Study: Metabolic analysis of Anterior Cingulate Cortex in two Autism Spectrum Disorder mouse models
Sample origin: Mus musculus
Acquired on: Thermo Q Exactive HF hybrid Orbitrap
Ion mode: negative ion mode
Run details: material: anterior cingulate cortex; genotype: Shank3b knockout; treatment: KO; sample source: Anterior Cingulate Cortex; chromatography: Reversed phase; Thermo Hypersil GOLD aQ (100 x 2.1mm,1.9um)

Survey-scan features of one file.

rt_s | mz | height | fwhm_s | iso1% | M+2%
65 | 202.950 | 9.4e5 | 4 | - | -
65 | 365.874 | 9.3e5 | 4 | - | -
65 | 362.881 | 8.6e5 | 4 | - | -
65 | 275.018 | 8.4e5 | 2 | - | -
65 | 551.032 | 6.5e5 | 3 | - | -
65 | 211.002 | 6.3e5 | 11 | - | -
65 | 328.943 | 5.8e5 | 4 | - | -
65 | 525.019 | 5.5e5 | 4 | - | -
65 | 495.886 | 5.4e5 | 3 | - | -
65 | 496.883 | 5.2e5 | 3 | - | -
65 | 552.030 | 5.2e5 | 3 | 55 | -
65 | 497.067 | 4.3e5 | 5 | 26 | -
65 | 329.941 | 4.1e5 | 3 | - | -
65 | 380.016 | 4.0e5 | 5 | - | -
65 | 631.059 | 3.1e5 | 5 | - | -
65 | 204.946 | 3.1e5 | 4 | - | -
65 | 289.949 | 2.9e5 | 3 | - | -
65 | 161.936 | 2.8e5 | 14 | - | -
65 | 438.968 | 2.8e5 | 3 | - | -
65 | 366.873 | 2.6e5 | 3 | - | -
65 | 106.929 | 2.6e5 | 4 | - | -
65 | 586.937 | 2.5e5 | 3 | - | -
65 | 587.936 | 2.5e5 | 3 | - | -
65 | 320.979 | 2.5e5 | 5 | - | -
65 | 160.940 | 2.5e5 | 4 | - | -
65 | 330.939 | 2.5e5 | 4 | - | -
65 | 250.933 | 2.3e5 | 5 | - | -
65 | 159.958 | 2.2e5 | 4 | - | -
65 | 423.900 | 2.1e5 | 4 | - | -
65 | 279.938 | 2.1e5 | 3 | - | -
65 | 107.927 | 2.1e5 | 4 | - | -
65 | 424.898 | 1.9e5 | 2 | - | -
65 | 293.943 | 1.9e5 | 4 | - | -
65 | 106.919 | 1.8e5 | 4 | - | -
65 | 234.940 | 1.7e5 | 4 | - | -
65 | 292.945 | 1.7e5 | 3 | - | -
65 | 353.006 | 1.6e5 | 4 | - | -
65 | 175.953 | 1.5e5 | 3 | - | -
65 | 132.945 | 1.5e5 | 3 | - | -
65 | 367.872 | 1.4e5 | 3 | - | -
65 | 241.084 | 1.3e5 | 3 | - | -
65 | 567.068 | 1.2e5 | 3 | - | -
65 | 699.999 | 1.2e5 | 3 | - | -
65 | 358.055 | 1.1e5 | 4 | - | -
65 | 162.935 | 1.1e5 | 4 | - | -
66 | 217.017 | 8.6e5 | 4 | - | -
66 | 332.007 | 5.7e5 | 3 | - | -
66 | 331.009 | 4.1e5 | 4 | - | -
66 | 494.888 | 3.7e5 | 3 | - | -
66 | 524.035 | 3.7e5 | 3 | - | -
66 | 579.029 | 3.5e5 | 5 | - | -
66 | 273.003 | 2.3e5 | 4 | - | -
66 | 656.657 | 2.0e5 | 3 | - | -
66 | 588.934 | 1.8e5 | 3 | - | -
66 | 645.074 | 1.6e5 | 4 | - | -
66 | 595.153 | 1.4e5 | 3 | - | -
66 | 312.954 | 1.4e5 | 3 | - | -
67 | 439.966 | 1.0e6 | 3 | - | -
67 | 232.940 | 9.9e5 | 4 | - | -
67 | 249.954 | 9.8e5 | 4 | - | -
67 | 440.964 | 8.0e5 | 4 | - | -
67 | 247.058 | 7.3e5 | 5 | - | -
67 | 380.962 | 6.2e5 | 3 | - | -
67 | 192.019 | 6.1e5 | 5 | - | -
67 | 457.977 | 6.0e5 | 3 | - | -
67 | 332.111 | 6.0e5 | 5 | - | -
67 | 184.955 | 5.8e5 | 3 | - | -
67 | 290.946 | 5.4e5 | 3 | - | -
67 | 318.975 | 5.1e5 | 3 | - | -
67 | 257.079 | 5.0e5 | 5 | - | -
67 | 229.047 | 4.7e5 | 5 | - | -
67 | 266.947 | 4.4e5 | 3 | - | -
67 | 243.063 | 4.4e5 | 5 | - | -
67 | 248.956 | 4.2e5 | 4 | - | -
67 | 326.968 | 4.1e5 | 3 | - | -
67 | 441.961 | 3.7e5 | 5 | - | -
67 | 338.067 | 3.3e5 | 4 | - | -
67 | 318.095 | 3.2e5 | 4 | - | -
67 | 514.121 | 3.2e5 | 3 | - | -
67 | 348.106 | 3.1e5 | 4 | - | -
67 | 265.949 | 2.7e5 | 3 | - | -
67 | 196.977 | 2.3e5 | 4 | - | -
67 | 332.022 | 1.5e5 | 4 | - | -
67 | 521.985 | 1.3e5 | 4 | - | -
67 | 317.991 | 1.1e5 | 3 | - | -
68 | 405.010 | 8.6e5 | 3 | - | -
68 | 345.916 | 7.5e5 | 4 | - | -
68 | 346.913 | 7.3e5 | 4 | - | -
68 | 174.030 | 7.1e5 | 6 | - | -
68 | 385.077 | 5.7e5 | 3 | - | -
68 | 210.993 | 5.0e5 | 3 | - | -
68 | 207.015 | 4.7e5 | 4 | - | -
68 | 304.062 | 4.2e5 | 6 | - | -
68 | 330.045 | 4.2e5 | 4 | - | -
68 | 311.003 | 4.0e5 | 5 | - | -
68 | 336.017 | 3.8e5 | 4 | - | -
68 | 328.918 | 3.4e5 | 4 | - | -
68 | 389.079 | 2.8e5 | 4 | - | -
68 | 236.024 | 1.9e5 | 4 | - | -
68 | 462.068 | 1.6e5 | 4 | - | -
